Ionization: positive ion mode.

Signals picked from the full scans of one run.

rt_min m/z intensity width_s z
15.26 526.536 2.6e1 3 -
15.26 494.478 2.1e1 6 -
15.26 113.518 1.8e1 13 -
15.26 537.516 2.2e1 13 -
15.26 607.594 2.0e1 6 -
15.26 698.665 1.6e1 3 -
15.26 653.687 1.3e1 5 -
15.26 273.173 1.3e1 4 -
15.27 496.479 2.9e1 20 -
15.27 504.458 1.4e1 4 -
15.27 182.190 1.2e1 7 -
15.28 522.506 3.6e1 9 -
15.28 534.498 3.5e1 4 1
15.28 539.532 2.0e1 6 -
15.28 103.955 1.5e1 14 -
15.28 229.142 1.4e1 8 -
15.29 522.499 4.1e1 21 -
15.29 551.539 2.5e1 5 -
15.29 506.473 2.3e1 14 -
15.29 581.582 2.3e1 7 -
15.29 472.323 1.9e1 7 -
15.29 623.632 1.9e1 4 -
15.29 688.669 1.8e1 3 -
15.29 102.127 1.6e1 12 -
15.29 492.447 1.6e1 4 -
15.29 663.654 1.1e1 4 -
15.30 588.555 4.0e1 7 -
15.30 532.486 2.0e1 5 -
15.30 109.520 1.4e1 5 -
15.30 597.610 1.4e1 3 -
15.31 548.515 3.4e1 6 -
15.31 574.539 3.0e1 8 -
15.31 607.607 2.7e1 6 -
15.31 576.545 4.2e1 12 -
15.31 314.272 2.0e1 3 -
15.31 642.606 1.8e1 7 -
15.31 125.975 1.4e1 16 -
15.32 562.538 4.8e1 6 -
15.32 560.517 3.6e1 16 -
15.32 636.640 3.3e1 6 -
15.32 610.623 3.3e1 12 1
15.32 138.982 2.9e1 20 -
15.32 660.651 2.4e1 3 -
15.32 659.635 1.7e1 7 -
15.32 706.711 1.4e1 10 -
15.32 510.398 1.3e1 3 -
15.33 510.500 3.3e1 5 -
15.33 100.960 3.1e1 7 -
15.33 156.991 2.3e1 4 -
15.33 101.966 1.1e1 9 -
15.34 666.658 2.0e1 5 -
15.34 601.554 1.8e1 3 -
15.34 535.510 1.7e1 5 -
15.34 137.966 1.3e1 7 -
15.34 124.088 1.0e1 4 -
15.35 245.882 4.3e1 13 -
15.35 284.913 4.1e1 8 -
15.35 540.555 3.7e1 4 -
15.35 546.497 2.7e1 8 -
15.35 589.557 2.0e1 8 -
15.35 967.541 1.4e1 4 -
15.35 511.517 1.2e1 3 -
15.35 701.682 1.0e1 6 -
15.36 593.273 3.3e1 3 -
15.36 549.530 2.1e1 5 -
15.36 625.642 1.8e1 7 -
15.36 509.489 1.4e1 7 -
15.36 728.691 1.0e1 8 -
15.37 117.963 2.5e1 12 -
15.37 338.345 2.5e1 2 -
15.37 690.684 2.3e1 6 -
15.37 256.916 2.3e1 4 -
15.37 185.992 1.8e1 8 -
15.37 136.023 1.6e1 4 -
15.37 928.256 1.6e1 8 -
15.37 497.489 1.4e1 4 -
15.37 258.914 1.2e1 6 -
15.37 142.989 4.0e1 5 -
15.37 602.555 3.4e1 6 -
15.37 563.534 2.2e1 20 -
15.37 241.890 2.1e1 6 -
15.37 543.207 1.7e1 3 -
15.37 302.975 1.3e1 4 -
15.38 580.576 4.9e1 8 -
15.38 520.484 3.6e1 8 -
15.38 541.553 1.8e1 3 -
15.38 680.715 1.5e1 6 -
15.38 967.559 1.3e1 4 -
15.38 207.015 1.2e1 5 -
15.38 767.468 1.0e1 4 -
15.39 636.649 4.3e1 6 -
15.39 223.989 4.1e1 20 -
15.39 634.627 3.8e1 13 -
15.39 582.597 3.6e1 5 -
15.39 526.534 3.6e1 5 -
15.39 648.644 3.5e1 4 -
15.39 574.529 3.2e1 8 -
15.39 496.489 3.1e1 3 -
15.39 664.672 2.3e1 9 -
15.39 539.539 2.3e1 10 -
15.39 635.621 2.0e1 7 -
15.39 505.256 1.6e1 11 -
15.39 554.421 1.2e1 5 -
15.40 596.607 4.3e1 9 -
15.40 666.674 2.4e1 4 -
15.40 715.193 2.1e1 6 -
15.40 422.345 1.5e1 5 -
15.40 313.910 1.4e1 10 -
15.41 605.575 2.7e1 3 -
15.41 591.567 2.6e1 5 -
15.41 690.698 2.0e1 5 -
15.41 244.884 1.7e1 8 -
15.41 615.569 1.2e1 5 -
15.41 710.658 1.0e1 2 -
15.42 568.573 4.4e1 6 -
15.42 560.513 3.4e1 5 -
15.42 141.959 3.1e1 3 -
15.42 146.980 3.1e1 4 -
15.42 567.563 2.5e1 4 -
15.42 586.544 2.4e1 8 -
15.42 450.371 2.2e1 3 -
15.42 698.641 1.9e1 5 -
15.42 482.470 1.8e1 6 -
15.42 653.673 1.6e1 5 -
15.42 492.455 1.4e1 6 -
15.42 706.723 1.3e1 4 -
15.42 183.967 1.0e1 9 -
15.42 622.628 4.5e1 14 1
15.42 660.640 3.1e1 9 -
15.42 672.639 2.2e1 11 1
15.42 572.515 1.9e1 4 -
15.42 575.519 1.6e1 6 -
15.43 534.497 4.1e1 5 -
15.43 659.627 1.6e1 5 -
15.43 640.574 1.6e1 4 -
15.43 495.469 1.5e1 3 -
15.43 247.877 1.0e1 6 -
15.44 537.520 3.0e1 7 -
15.44 658.636 2.2e1 9 -
15.44 927.237 1.7e1 8 -
15.45 608.615 5.0e1 8 -
15.45 620.612 4.6e1 4 -
15.45 510.502 3.9e1 4 -
15.45 648.634 3.2e1 4 -
15.45 682.644 1.5e1 3 -
15.45 514.537 1.3e1 4 -
15.45 621.440 1.2e1 5 -
15.45 301.143 1.1e1 5 -
15.45 111.921 1.1e1 4 -
15.46 622.619 4.2e1 6 -
15.46 595.603 2.9e1 6 -
15.46 413.273 2.6e1 4 -
15.46 674.660 1.9e1 5 -
15.46 626.556 1.6e1 4 -
15.46 472.322 1.2e1 4 -
15.47 578.569 4.9e1 14 -
15.47 604.572 4.0e1 2 -
15.47 526.531 3.8e1 14 -
15.47 616.580 3.3e1 19 -
15.47 663.659 2.4e1 5 -
15.47 241.887 2.3e1 6 -
15.47 558.497 1.8e1 3 -
15.47 156.991 1.8e1 21 -
15.47 597.619 1.4e1 9 -
15.47 519.477 1.1e1 3 -
15.48 578.560 5.3e1 13 -
15.48 562.531 4.7e1 8 -
15.48 284.910 3.5e1 5 -
15.48 529.249 2.5e1 8 -
15.48 615.559 1.3e1 4 -
15.48 182.968 5.2e1 3 -
15.48 568.583 4.6e1 22 -
15.48 165.991 3.9e1 9 -
15.48 574.540 3.7e1 7 -
15.48 512.524 3.1e1 6 -
15.48 551.526 2.6e1 6 -
15.48 600.550 2.6e1 3 -
15.48 694.717 1.6e1 6 -
15.48 185.990 1.1e1 6 -
15.49 662.666 2.6e1 5 -
15.49 589.556 2.5e1 3 -
15.49 635.636 2.5e1 6 -
15.49 513.521 2.1e1 4 -
15.49 508.278 2.0e1 6 -
15.49 617.581 2.0e1 4 -
15.49 656.605 1.9e1 3 -
15.49 717.714 1.1e1 4 -
15.49 451.797 1.1e1 5 -
15.50 566.569 4.8e1 15 -
15.50 510.495 4.4e1 5 -
15.50 692.691 2.7e1 3 -
15.50 498.498 2.2e1 5 -
15.51 554.562 4.5e1 16 -
15.51 427.298 3.2e1 4 -
15.51 633.620 2.8e1 4 -
15.51 577.552 2.7e1 26 -
15.51 186.148 1.3e1 4 -
15.51 695.720 1.2e1 6 -
15.51 215.124 1.1e1 5 -
15.52 471.334 3.4e1 9 -
